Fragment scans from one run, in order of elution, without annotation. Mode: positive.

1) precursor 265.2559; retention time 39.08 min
strong (>30%): 247.262
medium (5-30%): 135.151 206.264 125.110 95.120 137.081 81.109
weak (<5%): 149.187 165.186 229.162 140.124 177.064 121.157 248.253 219.767 143.124 207.242 253.086 67.090 195.193 205.231 233.126

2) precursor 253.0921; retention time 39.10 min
strong (>30%): 235.225 193.048 211.170
medium (5-30%): 177.001 195.035 175.023 197.181 155.160 183.200 208.132 145.163 97.121 221.089 181.092 147.127
weak (<5%): 179.057 207.163 200.237 217.062 137.109 165.153 123.095

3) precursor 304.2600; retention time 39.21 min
strong (>30%): 286.237 287.157 223.033 233.081 122.111 258.097 287.948 183.030 244.175 257.223 148.046
medium (5-30%): 263.018 268.333 215.119 189.169 229.104 115.126 262.281 201.055 176.170 276.307 178.132

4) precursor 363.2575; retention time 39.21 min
strong (>30%): 149.025 139.002 251.128
medium (5-30%): 109.101 323.789 140.926 354.128 300.703

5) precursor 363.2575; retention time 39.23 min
strong (>30%): 247.082 148.977 195.159
medium (5-30%): 345.234 251.309 265.187 346.366 177.141 335.384 303.227
weak (<5%): 275.157 150.083 331.408 225.093 301.335 235.188 289.276 323.188 194.183 295.336 123.091 153.119

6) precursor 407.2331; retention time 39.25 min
strong (>30%): 136.974 111.118
medium (5-30%): 182.980 164.970 108.979 279.858 190.881 266.048
weak (<5%): 280.026 266.123 151.900 382.286 95.986 226.216 404.740

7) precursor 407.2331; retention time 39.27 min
strong (>30%): 295.060
medium (5-30%): 277.074 183.001
weak (<5%): 389.469 164.907 136.978 249.202 390.327

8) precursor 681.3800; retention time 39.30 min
strong (>30%): 673.002
medium (5-30%): 621.628 546.888 598.274 399.938 664.826 551.231 651.262 397.133 622.425 663.693 355.893 385.334 525.326 199.023 398.373 177.060
weak (<5%): 629.136 465.906 632.928 585.376 575.014

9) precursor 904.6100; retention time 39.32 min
strong (>30%): 820.119 603.531 842.777 887.609 886.678 536.272 532.305 598.156 468.504
medium (5-30%): 624.604 869.954 605.777 859.813 752.117 847.244 819.384 527.434 622.581

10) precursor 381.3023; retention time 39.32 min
strong (>30%): 381.301
medium (5-30%): 340.254 98.977
weak (<5%): 322.242 363.324 109.102 321.209 312.988 306.220 113.999 191.851 299.835 175.990 176.903

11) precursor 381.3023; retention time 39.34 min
strong (>30%): 363.393 381.303
medium (5-30%): 364.234 345.335 323.254 255.241 340.307 315.387 193.148 365.054 296.233 349.371 179.101 321.213 353.329
weak (<5%): 123.055 334.357 273.288 325.181 335.366 125.089 175.078

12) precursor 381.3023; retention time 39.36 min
strong (>30%): 363.177 323.178 364.090
medium (5-30%): 322.191 321.129 335.168 291.335 307.187 345.308 209.102 232.733 283.340 331.359 372.759 247.118 311.248 231.200 189.160 267.319 279.173 309.326
weak (<5%): 277.024

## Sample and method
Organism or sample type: Mus musculus
Acquired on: LTQ Orbitrap Velos
Preparation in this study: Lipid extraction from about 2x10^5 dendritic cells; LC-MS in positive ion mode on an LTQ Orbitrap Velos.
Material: dendritic cells
Method: lipidomics, positive mode, LTQ Orbitrap Velos
Time: 4 h
Treatment: West Nile virus wild type (WNV-NY)
Data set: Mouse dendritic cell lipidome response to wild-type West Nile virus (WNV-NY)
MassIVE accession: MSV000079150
